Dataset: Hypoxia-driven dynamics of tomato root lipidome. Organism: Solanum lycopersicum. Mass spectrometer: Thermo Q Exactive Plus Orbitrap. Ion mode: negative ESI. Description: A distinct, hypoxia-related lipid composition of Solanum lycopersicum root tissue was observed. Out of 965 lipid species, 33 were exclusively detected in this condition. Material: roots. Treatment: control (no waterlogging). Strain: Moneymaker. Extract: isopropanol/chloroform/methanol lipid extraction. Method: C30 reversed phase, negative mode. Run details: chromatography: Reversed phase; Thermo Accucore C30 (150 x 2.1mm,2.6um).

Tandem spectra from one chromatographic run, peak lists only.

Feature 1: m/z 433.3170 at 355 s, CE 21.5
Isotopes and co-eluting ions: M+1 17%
++++ [50-100%]: 70.058, 127.137, 179.061, 247.002, 288.021, 370.813

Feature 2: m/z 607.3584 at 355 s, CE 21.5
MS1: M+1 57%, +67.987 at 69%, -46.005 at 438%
++ [4-15%]: 68.056, 112.985, 149.967, 213.843, 296.066, 300.120, 407.000, 552.108 | +++ [15-50%]: 561.351 | ++++ [50-100%]: 163.033

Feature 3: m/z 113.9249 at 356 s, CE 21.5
++ [4-15%]: 71.071, 97.930 | +++ [15-50%]: 68.994, 69.998 | ++++ [50-100%]: 113.925

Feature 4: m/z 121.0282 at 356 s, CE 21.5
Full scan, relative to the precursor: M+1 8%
+ [0-4%]: 65.888 | ++ [4-15%]: 94.028 | ++++ [50-100%]: 121.028

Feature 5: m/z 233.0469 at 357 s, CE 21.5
+ [0-4%]: 52.054, 90.043, 188.942, 205.044 | ++ [4-15%]: 83.049, 159.065 | ++++ [50-100%]: 233.047

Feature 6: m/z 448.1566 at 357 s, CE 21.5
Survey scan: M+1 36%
++ [4-15%]: 75.061, 90.958, 99.108, 102.887, 233.290 | +++ [15-50%]: 100.932, 115.919, 144.922 | ++++ [50-100%]: 99.924, 403.158

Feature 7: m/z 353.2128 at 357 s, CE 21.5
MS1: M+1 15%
+ [0-4%]: 99.011, 112.886, 116.928, 141.082, 240.807 | ++++ [50-100%]: 353.213

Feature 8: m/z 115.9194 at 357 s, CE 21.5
+ [0-4%]: 70.914, 70.917 | ++ [4-15%]: 99.924 | ++++ [50-100%]: 115.919

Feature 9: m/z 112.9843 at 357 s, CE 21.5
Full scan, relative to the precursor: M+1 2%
++ [4-15%]: 112.984 | ++++ [50-100%]: 68.994

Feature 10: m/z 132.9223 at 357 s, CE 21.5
++ [4-15%]: 100.932, 116.920 | +++ [15-50%]: 132.922 | ++++ [50-100%]: 115.919

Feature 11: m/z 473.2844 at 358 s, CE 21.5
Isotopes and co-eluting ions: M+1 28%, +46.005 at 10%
+ [0-4%]: 135.962, 154.912, 162.026, 196.009, 232.952, 287.124 | ++ [4-15%]: 147.055 | +++ [15-50%]: 163.033, 445.290 | ++++ [50-100%]: 473.284

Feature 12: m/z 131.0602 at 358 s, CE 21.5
+ [0-4%]: 71.012, 79.001 | ++ [4-15%]: 69.089, 85.064, 98.938 | +++ [15-50%]: 87.044, 99.924 | ++++ [50-100%]: 69.093, 113.925, 131.060

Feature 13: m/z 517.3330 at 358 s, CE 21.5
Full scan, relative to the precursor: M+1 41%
+ [0-4%]: 185.174, 361.238, 389.276 | ++++ [50-100%]: 517.333

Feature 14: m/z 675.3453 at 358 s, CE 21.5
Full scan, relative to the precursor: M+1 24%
+ [0-4%]: 158.974, 163.032 | ++ [4-15%]: 68.994 | ++++ [50-100%]: 69.013, 112.984

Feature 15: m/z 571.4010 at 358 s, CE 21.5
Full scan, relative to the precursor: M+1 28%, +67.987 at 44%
+++ [15-50%]: 112.984, 122.043, 136.049, 198.122, 408.035, 450.386 | ++++ [50-100%]: 163.032

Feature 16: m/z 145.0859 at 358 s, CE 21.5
+ [0-4%]: 101.059 | ++ [4-15%]: 99.924, 101.932, 116.920, 116.927 | ++++ [50-100%]: 100.932, 115.919

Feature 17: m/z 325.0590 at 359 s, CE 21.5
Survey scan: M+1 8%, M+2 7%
+ [0-4%]: 53.012, 66.881, 131.875, 231.285, 261.116, 307.224 | ++ [4-15%]: 163.033, 279.232 | +++ [15-50%]: 162.025 | ++++ [50-100%]: 325.059

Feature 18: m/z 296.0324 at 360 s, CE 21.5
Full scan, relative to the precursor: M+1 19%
+ [0-4%]: 99.872, 196.794, 278.219 | ++ [4-15%]: 277.217 | ++++ [50-100%]: 296.032

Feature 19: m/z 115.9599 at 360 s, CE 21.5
++ [4-15%]: 70.610, 115.960 | ++++ [50-100%]: 99.924

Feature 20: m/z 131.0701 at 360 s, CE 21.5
+ [0-4%]: 59.012, 94.102 | ++ [4-15%]: 85.064, 98.938 | +++ [15-50%]: 87.044, 99.924 | ++++ [50-100%]: 113.925

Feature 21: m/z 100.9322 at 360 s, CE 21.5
+ [0-4%]: 70.918, 70.922 | ++++ [50-100%]: 100.932

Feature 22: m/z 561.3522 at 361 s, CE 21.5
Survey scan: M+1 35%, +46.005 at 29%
++ [4-15%]: 561.353 | ++++ [50-100%]: 163.033

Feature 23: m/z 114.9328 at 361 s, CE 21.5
++ [4-15%]: 68.994, 97.930 | ++++ [50-100%]: 99.924, 114.933

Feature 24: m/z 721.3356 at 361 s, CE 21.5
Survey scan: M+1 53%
+ [0-4%]: 277.909 | ++ [4-15%]: 70.057, 163.033 | +++ [15-50%]: 70.053, 100.932, 115.920 | ++++ [50-100%]: 158.975

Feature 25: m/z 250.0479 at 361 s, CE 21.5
+ [0-4%]: 55.009, 96.120 | ++ [4-15%]: 57.974, 70.051, 112.984, 162.024, 204.980 | +++ [15-50%]: 70.055 | ++++ [50-100%]: 250.048

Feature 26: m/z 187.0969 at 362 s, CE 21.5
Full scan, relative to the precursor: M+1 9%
+ [0-4%]: 59.012, 113.925, 115.919, 169.086 | ++ [4-15%]: 142.897, 143.898, 158.892, 159.893 | +++ [15-50%]: 125.096 | ++++ [50-100%]: 187.097

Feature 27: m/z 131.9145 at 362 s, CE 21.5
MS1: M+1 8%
++ [4-15%]: 99.924, 100.932 | ++++ [50-100%]: 115.919

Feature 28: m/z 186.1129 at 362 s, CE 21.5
+ [0-4%]: 70.013, 99.924 | ++ [4-15%]: 70.967, 142.897, 158.893 | ++++ [50-100%]: 125.096, 186.113

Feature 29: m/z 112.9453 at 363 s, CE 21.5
++++ [50-100%]: 68.994

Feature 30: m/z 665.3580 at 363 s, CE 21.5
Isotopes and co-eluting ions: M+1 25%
+ [0-4%]: 73.926, 96.959, 112.984, 115.919, 163.032, 619.262 | ++ [4-15%]: 73.931, 158.974, 465.180 | ++++ [50-100%]: 665.358

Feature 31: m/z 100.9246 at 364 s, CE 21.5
+ [0-4%]: 100.897, 100.903, 100.964 | +++ [15-50%]: 99.924, 100.925 | ++++ [50-100%]: 100.932

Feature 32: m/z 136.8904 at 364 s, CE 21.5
+ [0-4%]: 99.924 | ++ [4-15%]: 93.033 | ++++ [50-100%]: 136.891

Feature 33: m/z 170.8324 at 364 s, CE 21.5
+ [0-4%]: 106.916, 125.096 | ++ [4-15%]: 126.099, 127.111 | +++ [15-50%]: 127.075 | ++++ [50-100%]: 170.832

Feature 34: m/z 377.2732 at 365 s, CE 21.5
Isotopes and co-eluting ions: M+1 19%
+ [0-4%]: 63.036, 112.984, 191.102, 207.171, 227.091, 313.106 | ++++ [50-100%]: 377.273

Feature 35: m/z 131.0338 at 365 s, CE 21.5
+ [0-4%]: 98.938, 121.999 | ++ [4-15%]: 131.034 | +++ [15-50%]: 85.064, 87.044, 99.924 | ++++ [50-100%]: 113.925

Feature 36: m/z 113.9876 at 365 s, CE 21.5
+++ [15-50%]: 97.930, 113.988 | ++++ [50-100%]: 68.994, 69.998

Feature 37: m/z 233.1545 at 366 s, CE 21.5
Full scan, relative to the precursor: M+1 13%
+ [0-4%]: 82.078, 83.049, 102.081, 159.065, 163.032, 177.881, 188.942 | ++++ [50-100%]: 233.154

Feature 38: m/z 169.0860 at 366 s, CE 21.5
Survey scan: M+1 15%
++ [4-15%]: 71.035, 71.049, 97.064, 125.059 | +++ [15-50%]: 169.086 | ++++ [50-100%]: 125.096

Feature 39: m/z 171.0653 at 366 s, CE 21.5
++ [4-15%]: 56.911, 97.930, 111.080, 127.111 | +++ [15-50%]: 171.065 | ++++ [50-100%]: 127.075

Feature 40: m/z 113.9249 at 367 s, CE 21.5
++ [4-15%]: 71.070, 97.930 | +++ [15-50%]: 68.994, 69.998 | ++++ [50-100%]: 113.925

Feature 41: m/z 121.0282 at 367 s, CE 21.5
+ [0-4%]: 51.906 | ++ [4-15%]: 94.028 | ++++ [50-100%]: 121.028

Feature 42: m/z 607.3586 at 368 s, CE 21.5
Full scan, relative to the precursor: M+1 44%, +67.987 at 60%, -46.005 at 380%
++ [4-15%]: 112.984, 477.728 | +++ [15-50%]: 561.353 | ++++ [50-100%]: 163.033

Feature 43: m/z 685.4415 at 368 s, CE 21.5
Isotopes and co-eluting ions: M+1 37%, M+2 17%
++ [4-15%]: 685.438 | ++++ [50-100%]: 163.033

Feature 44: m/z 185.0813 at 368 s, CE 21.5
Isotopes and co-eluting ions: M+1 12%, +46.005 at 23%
++ [4-15%]: 97.064, 99.924, 123.080, 125.096, 140.866 | +++ [15-50%]: 140.899, 156.894, 185.081 | ++++ [50-100%]: 68.967, 141.091

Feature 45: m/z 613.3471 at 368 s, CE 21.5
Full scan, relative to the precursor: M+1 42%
+ [0-4%]: 228.938, 566.858 | ++ [4-15%]: 100.932, 112.984, 115.919, 158.975, 449.309 | +++ [15-50%]: 275.123 | ++++ [50-100%]: 163.033

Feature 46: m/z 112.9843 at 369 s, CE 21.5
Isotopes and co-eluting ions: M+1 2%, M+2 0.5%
++ [4-15%]: 112.984 | ++++ [50-100%]: 68.994

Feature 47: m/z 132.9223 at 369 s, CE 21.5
+ [0-4%]: 116.920 | ++ [4-15%]: 100.932 | +++ [15-50%]: 132.922 | ++++ [50-100%]: 115.919

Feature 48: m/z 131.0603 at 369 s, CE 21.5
+ [0-4%]: 57.022, 60.056, 98.938 | ++ [4-15%]: 85.065, 87.044 | +++ [15-50%]: 69.091, 99.924, 113.925 | ++++ [50-100%]: 131.060

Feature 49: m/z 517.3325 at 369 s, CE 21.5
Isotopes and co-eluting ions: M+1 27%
+ [0-4%]: 124.093, 163.032, 163.113, 169.062, 198.906, 269.108 | ++++ [50-100%]: 517.333

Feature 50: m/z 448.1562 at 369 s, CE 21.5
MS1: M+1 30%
++ [4-15%]: 180.941, 383.713, 418.993 | +++ [15-50%]: 100.932, 115.920, 144.922 | ++++ [50-100%]: 99.924, 403.158

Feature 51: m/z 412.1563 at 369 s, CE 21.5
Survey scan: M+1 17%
++ [4-15%]: 231.940, 274.788, 280.326, 373.323, 384.262 | +++ [15-50%]: 115.919, 144.922, 163.033 | ++++ [50-100%]: 99.924, 367.160

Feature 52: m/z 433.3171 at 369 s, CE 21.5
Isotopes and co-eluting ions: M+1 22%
+++ [15-50%]: 51.318, 63.448, 108.809, 209.171 | ++++ [50-100%]: 70.640

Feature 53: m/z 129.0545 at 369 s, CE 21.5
++ [4-15%]: 56.084, 75.948, 101.023 | +++ [15-50%]: 85.028 | ++++ [50-100%]: 69.917, 99.924

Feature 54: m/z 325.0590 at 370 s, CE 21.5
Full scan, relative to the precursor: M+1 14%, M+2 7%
+ [0-4%]: 129.937, 154.047, 279.234 | ++ [4-15%]: 163.032 | +++ [15-50%]: 162.025 | ++++ [50-100%]: 325.059

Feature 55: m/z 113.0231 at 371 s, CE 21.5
++++ [50-100%]: 68.994

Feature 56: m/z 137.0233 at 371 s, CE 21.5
++ [4-15%]: 71.000 | +++ [15-50%]: 71.004, 108.020 | ++++ [50-100%]: 93.033, 137.023

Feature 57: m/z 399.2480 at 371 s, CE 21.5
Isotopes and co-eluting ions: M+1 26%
+ [0-4%]: 136.107, 147.055, 153.182, 162.025, 225.875, 335.973 | +++ [15-50%]: 163.033, 371.253 | ++++ [50-100%]: 399.247

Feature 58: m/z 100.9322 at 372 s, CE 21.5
+ [0-4%]: 70.922 | ++++ [50-100%]: 100.932

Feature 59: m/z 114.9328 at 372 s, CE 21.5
++ [4-15%]: 68.994, 69.023, 97.930 | +++ [15-50%]: 69.027 | ++++ [50-100%]: 99.924, 114.933

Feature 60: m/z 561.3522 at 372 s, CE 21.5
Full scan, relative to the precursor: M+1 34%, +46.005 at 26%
++ [4-15%]: 561.353 | ++++ [50-100%]: 163.033

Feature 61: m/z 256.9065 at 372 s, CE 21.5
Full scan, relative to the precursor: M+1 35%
+ [0-4%]: 228.960 | ++ [4-15%]: 112.984, 210.949 | ++++ [50-100%]: 198.864

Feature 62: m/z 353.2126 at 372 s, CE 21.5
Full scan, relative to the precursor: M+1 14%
+ [0-4%]: 50.026, 76.038, 120.872, 147.153, 190.211, 301.874 | ++++ [50-100%]: 353.212

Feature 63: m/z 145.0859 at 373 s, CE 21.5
+ [0-4%]: 116.927 | ++ [4-15%]: 99.924, 101.932, 116.919 | ++++ [50-100%]: 100.932, 115.919

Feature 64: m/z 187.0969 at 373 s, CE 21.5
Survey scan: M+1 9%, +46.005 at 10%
+ [0-4%]: 99.924, 113.925, 143.070, 169.086 | ++ [4-15%]: 142.897, 143.898, 158.892, 159.893 | ++++ [50-100%]: 125.096, 187.097

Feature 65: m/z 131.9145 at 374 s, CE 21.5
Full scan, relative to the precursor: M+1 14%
++ [4-15%]: 99.924, 100.932 | ++++ [50-100%]: 115.919

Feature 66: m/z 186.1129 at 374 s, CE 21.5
+ [0-4%]: 58.980, 59.012, 67.022, 139.888, 141.903, 142.094 | ++ [4-15%]: 142.897, 158.893 | ++++ [50-100%]: 125.096, 186.113

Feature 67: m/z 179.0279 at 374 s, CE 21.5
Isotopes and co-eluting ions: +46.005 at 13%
++ [4-15%]: 59.012, 89.023, 90.997, 115.920, 146.047, 162.025, 162.889 | +++ [15-50%]: 134.874, 134.987 | ++++ [50-100%]: 179.027

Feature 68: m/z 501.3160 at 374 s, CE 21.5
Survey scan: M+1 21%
+ [0-4%]: 64.914, 131.060, 337.060, 423.279, 455.345 | ++ [4-15%]: 70.966, 112.984, 163.033, 459.292 | ++++ [50-100%]: 501.314

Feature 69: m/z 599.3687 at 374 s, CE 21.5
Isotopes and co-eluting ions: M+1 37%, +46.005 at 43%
+ [0-4%]: 599.373 | ++++ [50-100%]: 163.033

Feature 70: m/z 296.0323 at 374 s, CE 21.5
+ [0-4%]: 63.969, 86.972, 211.196, 284.086 | ++ [4-15%]: 277.218 | ++++ [50-100%]: 296.032

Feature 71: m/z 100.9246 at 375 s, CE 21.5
+ [0-4%]: 100.967 | +++ [15-50%]: 99.924, 100.925 | ++++ [50-100%]: 100.932

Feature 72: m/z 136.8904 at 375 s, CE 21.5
+++ [15-50%]: 93.033 | ++++ [50-100%]: 136.891

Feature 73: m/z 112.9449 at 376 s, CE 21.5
++++ [50-100%]: 68.994

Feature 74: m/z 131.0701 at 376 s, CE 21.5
+ [0-4%]: 60.896 | ++ [4-15%]: 50.045, 59.013, 85.065, 98.938 | +++ [15-50%]: 70.971, 87.044 | ++++ [50-100%]: 99.924, 113.925

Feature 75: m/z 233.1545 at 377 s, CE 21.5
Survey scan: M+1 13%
+ [0-4%]: 55.052, 70.896, 82.879, 83.048, 97.064, 159.065, 163.032, 188.941 | ++++ [50-100%]: 233.154

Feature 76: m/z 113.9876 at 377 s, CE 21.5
+++ [15-50%]: 97.930, 113.988 | ++++ [50-100%]: 68.994, 69.998

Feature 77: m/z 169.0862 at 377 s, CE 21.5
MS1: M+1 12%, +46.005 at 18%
++ [4-15%]: 71.049, 83.048, 93.065, 97.064, 105.145, 125.059 | +++ [15-50%]: 169.086 | ++++ [50-100%]: 125.096

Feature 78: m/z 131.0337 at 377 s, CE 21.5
+ [0-4%]: 78.072, 85.950 | ++ [4-15%]: 64.096, 85.064, 98.938 | +++ [15-50%]: 71.035, 87.044, 99.924, 131.034 | ++++ [50-100%]: 113.925

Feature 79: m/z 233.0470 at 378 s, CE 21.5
+ [0-4%]: 99.008 | ++ [4-15%]: 83.049, 159.065, 188.942 | ++++ [50-100%]: 233.047

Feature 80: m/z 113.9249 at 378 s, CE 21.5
+ [0-4%]: 71.068, 71.072 | ++ [4-15%]: 97.930 | +++ [15-50%]: 68.994, 69.998 | ++++ [50-100%]: 113.925

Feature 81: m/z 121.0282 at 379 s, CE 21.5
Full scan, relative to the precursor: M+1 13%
+ [0-4%]: 82.025, 94.029 | ++++ [50-100%]: 121.028

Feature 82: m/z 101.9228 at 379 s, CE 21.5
+++ [15-50%]: 101.923 | ++++ [50-100%]: 99.924

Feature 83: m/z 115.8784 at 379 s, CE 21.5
++ [4-15%]: 115.882 | ++++ [50-100%]: 99.924

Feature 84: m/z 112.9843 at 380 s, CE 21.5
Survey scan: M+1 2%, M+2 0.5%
++ [4-15%]: 112.984 | ++++ [50-100%]: 68.994

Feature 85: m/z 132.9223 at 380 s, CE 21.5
++ [4-15%]: 100.932, 116.920 | +++ [15-50%]: 132.922 | ++++ [50-100%]: 115.919

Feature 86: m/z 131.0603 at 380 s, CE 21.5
+ [0-4%]: 59.012, 68.059, 69.033 | ++ [4-15%]: 85.064, 87.044 | +++ [15-50%]: 99.924, 113.925 | ++++ [50-100%]: 131.060

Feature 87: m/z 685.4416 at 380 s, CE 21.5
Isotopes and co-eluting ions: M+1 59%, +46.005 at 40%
++ [4-15%]: 685.439 | ++++ [50-100%]: 163.033

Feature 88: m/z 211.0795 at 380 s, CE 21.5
++ [4-15%]: 116.928, 167.107, 178.858, 179.859 | ++++ [50-100%]: 211.079

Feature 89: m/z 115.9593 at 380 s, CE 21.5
++++ [50-100%]: 99.924

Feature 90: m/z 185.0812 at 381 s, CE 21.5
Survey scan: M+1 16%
++ [4-15%]: 99.924, 123.080, 140.867, 141.054 | +++ [15-50%]: 125.096 | ++++ [50-100%]: 140.899, 141.091, 156.894, 185.082

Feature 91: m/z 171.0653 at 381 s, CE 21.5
++ [4-15%]: 59.012, 79.071, 92.108, 111.080, 115.919, 149.161 | +++ [15-50%]: 171.065 | ++++ [50-100%]: 127.075

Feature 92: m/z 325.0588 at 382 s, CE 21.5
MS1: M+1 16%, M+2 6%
+ [0-4%]: 70.916, 131.875, 175.865, 279.234, 307.225, 311.265 | ++ [4-15%]: 70.912 | +++ [15-50%]: 162.025, 163.033 | ++++ [50-100%]: 325.059

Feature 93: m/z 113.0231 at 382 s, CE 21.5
++++ [50-100%]: 68.994

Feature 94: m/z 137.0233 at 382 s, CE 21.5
++++ [50-100%]: 93.033, 137.023

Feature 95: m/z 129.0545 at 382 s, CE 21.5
+++ [15-50%]: 59.064, 59.955, 84.984, 129.054 | ++++ [50-100%]: 85.028, 99.924, 101.023

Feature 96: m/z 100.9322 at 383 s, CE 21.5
+ [0-4%]: 70.918, 70.922 | ++++ [50-100%]: 100.932

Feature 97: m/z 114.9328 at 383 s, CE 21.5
++ [4-15%]: 68.994, 97.930 | ++++ [50-100%]: 99.924, 114.933

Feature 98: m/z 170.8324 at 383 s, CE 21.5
++ [4-15%]: 91.942, 109.064, 127.112 | ++++ [50-100%]: 127.075, 170.832

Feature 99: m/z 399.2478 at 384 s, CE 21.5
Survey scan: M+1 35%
+ [0-4%]: 102.937, 152.110, 211.904 | ++ [4-15%]: 115.920, 147.055 | +++ [15-50%]: 163.033, 371.253 | ++++ [50-100%]: 399.247

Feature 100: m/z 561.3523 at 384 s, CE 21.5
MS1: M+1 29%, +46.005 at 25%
++ [4-15%]: 561.350 | ++++ [50-100%]: 163.033

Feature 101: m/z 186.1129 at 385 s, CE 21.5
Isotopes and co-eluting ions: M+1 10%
+ [0-4%]: 51.923, 110.997, 115.919, 161.034 | ++ [4-15%]: 139.888, 142.897, 158.892, 169.085 | ++++ [50-100%]: 125.096, 186.113

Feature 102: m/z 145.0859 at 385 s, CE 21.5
+ [0-4%]: 101.059 | ++ [4-15%]: 99.924, 101.932, 116.919, 116.927 | ++++ [50-100%]: 100.932, 115.919

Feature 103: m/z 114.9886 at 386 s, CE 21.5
++ [4-15%]: 68.994, 97.930 | ++++ [50-100%]: 99.924

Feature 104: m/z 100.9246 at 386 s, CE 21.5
+ [0-4%]: 83.929 | ++++ [50-100%]: 100.925

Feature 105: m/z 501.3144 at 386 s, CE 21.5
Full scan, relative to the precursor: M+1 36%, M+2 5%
+ [0-4%]: 68.984, 112.984, 131.060, 136.077, 163.032, 337.056, 459.650 | ++ [4-15%]: 68.979 | ++++ [50-100%]: 501.314

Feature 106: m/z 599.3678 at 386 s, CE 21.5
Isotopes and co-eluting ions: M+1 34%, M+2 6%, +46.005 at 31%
+ [0-4%]: 599.370 | ++++ [50-100%]: 163.033

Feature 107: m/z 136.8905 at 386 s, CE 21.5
+ [0-4%]: 73.009 | +++ [15-50%]: 93.033 | ++++ [50-100%]: 136.891

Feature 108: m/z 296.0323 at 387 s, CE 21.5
+ [0-4%]: 164.812, 195.138, 277.218 | ++++ [50-100%]: 296.032

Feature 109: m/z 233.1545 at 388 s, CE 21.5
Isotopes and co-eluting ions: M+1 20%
+ [0-4%]: 65.904, 72.029, 83.049, 87.001, 114.942, 129.018, 132.971, 159.065 | ++++ [50-100%]: 233.154

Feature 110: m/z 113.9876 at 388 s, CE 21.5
+++ [15-50%]: 97.930, 113.987 | ++++ [50-100%]: 68.994, 69.998

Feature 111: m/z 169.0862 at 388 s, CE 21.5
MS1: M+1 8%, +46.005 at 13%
+ [0-4%]: 115.871, 120.062 | ++ [4-15%]: 68.097, 71.049, 92.061, 123.080, 125.060 | +++ [15-50%]: 169.086 | ++++ [50-100%]: 125.096

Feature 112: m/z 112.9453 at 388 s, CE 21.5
++++ [50-100%]: 68.994

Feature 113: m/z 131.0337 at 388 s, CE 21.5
+ [0-4%]: 59.084 | ++ [4-15%]: 85.064, 98.938, 131.034 | +++ [15-50%]: 87.044, 99.925 | ++++ [50-100%]: 113.925

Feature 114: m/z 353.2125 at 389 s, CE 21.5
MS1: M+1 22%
+ [0-4%]: 325.197 | ++++ [50-100%]: 353.212

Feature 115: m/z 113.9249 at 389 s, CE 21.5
+ [0-4%]: 59.048, 71.069, 71.072 | ++ [4-15%]: 97.930 | +++ [15-50%]: 68.994, 69.998 | ++++ [50-100%]: 113.925

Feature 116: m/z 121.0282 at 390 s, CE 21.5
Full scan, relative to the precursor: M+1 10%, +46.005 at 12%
+ [0-4%]: 58.891 | ++ [4-15%]: 94.028 | ++++ [50-100%]: 121.028

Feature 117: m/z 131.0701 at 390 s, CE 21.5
++ [4-15%]: 84.875, 98.938, 113.024 | +++ [15-50%]: 85.065, 87.044, 99.924 | ++++ [50-100%]: 113.925

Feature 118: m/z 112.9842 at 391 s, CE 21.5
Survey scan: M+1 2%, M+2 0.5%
++ [4-15%]: 112.984 | ++++ [50-100%]: 68.994
